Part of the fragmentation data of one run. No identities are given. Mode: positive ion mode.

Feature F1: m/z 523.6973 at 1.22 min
m/z:86.0739 ab:15,
m/z:176.0921 ab:23,
m/z:188.0679 ab:10,
m/z:191.0082 ab:14,
m/z:200.0925 ab:14,
m/z:204.0948 ab:12,
m/z:205.0953 ab:17,
m/z:217.0689 ab:16,
m/z:221.1265 ab:18,
m/z:246.1214 ab:21,
m/z:263.1432 ab:49,
m/z:286.1139 ab:12,
m/z:289.1224 ab:15,
m/z:352.1734 ab:14,
m/z:408.1947 ab:13,
m/z:458.6932 ab:100,
m/z:459.1972 ab:36,
m/z:459.6950 ab:21,
m/z:460.2089 ab:14,
m/z:474.7076 ab:14,
m/z:475.2047 ab:15,
m/z:518.1899 ab:14

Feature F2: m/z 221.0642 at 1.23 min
m/z:185.0874 ab:33,
m/z:186.0910 ab:64,
m/z:187.0985 ab:12,
m/z:221.0609 ab:100

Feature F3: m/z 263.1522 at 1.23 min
m/z:122.0721 ab:100,
m/z:136.0613 ab:33,
m/z:158.9369 ab:31,
m/z:188.0822 ab:31,
m/z:199.1102 ab:50,
m/z:205.0952 ab:93,
m/z:244.1267 ab:27

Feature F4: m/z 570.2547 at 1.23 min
m/z:176.0861 ab:17,
m/z:186.0952 ab:34,
m/z:205.1154 ab:25,
m/z:211.0695 ab:18,
m/z:217.1012 ab:18,
m/z:227.1006 ab:17,
m/z:246.1193 ab:26,
m/z:261.1155 ab:13,
m/z:263.1594 ab:17,
m/z:370.1747 ab:24,
m/z:407.1925 ab:14,
m/z:438.2173 ab:31,
m/z:458.6942 ab:100,
m/z:459.2047 ab:16,
m/z:460.1812 ab:21,
m/z:460.6875 ab:16,
m/z:467.7040 ab:73,
m/z:468.2053 ab:29,
m/z:468.6936 ab:36,
m/z:472.9097 ab:15,
m/z:539.7310 ab:18,
m/z:562.7027 ab:15

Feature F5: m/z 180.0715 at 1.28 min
m/z:95.9794 ab:29,
m/z:105.0357 ab:100,
m/z:157.9850 ab:32,
m/z:161.0921 ab:24,
m/z:180.0692 ab:8

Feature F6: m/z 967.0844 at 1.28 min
m/z:263.1503 ab:26,
m/z:333.1481 ab:9,
m/z:389.1587 ab:19,
m/z:407.1888 ab:9,
m/z:458.6864 ab:16,
m/z:471.1174 ab:16,
m/z:565.2398 ab:6,
m/z:565.9609 ab:14,
m/z:576.7070 ab:12,
m/z:582.2101 ab:17,
m/z:600.2899 ab:9,
m/z:622.0031 ab:19,
m/z:675.9813 ab:22,
m/z:677.9927 ab:12,
m/z:700.1810 ab:13,
m/z:783.6702 ab:16,
m/z:784.3942 ab:6,
m/z:789.9564 ab:12,
m/z:922.0109 ab:100,
m/z:923.0239 ab:15,
m/z:924.0184 ab:11,
m/z:934.4007 ab:5

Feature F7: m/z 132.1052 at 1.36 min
m/z:86.0966 ab:38,
m/z:101.0283 ab:12,
m/z:132.1047 ab:100

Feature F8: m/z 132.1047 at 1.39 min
m/z:86.0980 ab:40,
m/z:113.9614 ab:12,
m/z:132.1021 ab:100

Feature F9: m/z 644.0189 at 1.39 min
m/z:186.0807 ab:11,
m/z:206.0971 ab:13,
m/z:240.9150 ab:16,
m/z:246.1225 ab:12,
m/z:256.8742 ab:13,
m/z:263.1401 ab:11,
m/z:264.0446 ab:11,
m/z:295.9511 ab:9,
m/z:371.1764 ab:10,
m/z:377.7729 ab:8,
m/z:379.6791 ab:15,
m/z:409.0412 ab:9,
m/z:415.7634 ab:15,
m/z:524.1696 ab:5,
m/z:571.6345 ab:11,
m/z:580.2403 ab:9,
m/z:644.0191 ab:100

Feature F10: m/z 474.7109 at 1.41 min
m/z:160.0469 ab:14,
m/z:176.0919 ab:52,
m/z:177.0989 ab:7,
m/z:186.0886 ab:13,
m/z:203.1168 ab:11,
m/z:204.0999 ab:6,
m/z:221.1251 ab:14,
m/z:245.1359 ab:9,
m/z:246.1168 ab:18,
m/z:263.1468 ab:45,
m/z:286.1135 ab:7,
m/z:320.1345 ab:10,
m/z:352.1615 ab:14,
m/z:379.1643 ab:23,
m/z:379.6696 ab:6,
m/z:407.1917 ab:8,
m/z:438.2098 ab:25,
m/z:439.2116 ab:10,
m/z:458.6916 ab:100,
m/z:459.1897 ab:36,
m/z:459.6901 ab:21,
m/z:474.7048 ab:5

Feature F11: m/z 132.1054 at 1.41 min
m/z:86.0969 ab:55,
m/z:113.9660 ab:19,
m/z:132.1026 ab:100

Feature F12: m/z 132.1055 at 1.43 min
m/z:86.0986 ab:45,
m/z:93.9614 ab:2,
m/z:113.9610 ab:12,
m/z:132.1034 ab:100

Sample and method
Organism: Homo sapiens
Instrument: maXis
Preparation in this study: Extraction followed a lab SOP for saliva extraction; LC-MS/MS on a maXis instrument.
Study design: Cultures of human cells and their media were analysed by LC-MS on a maXis instrument.
Material: cell culture
Method: maXis
Title: Human cell cultures
Keywords: cell cultures, media
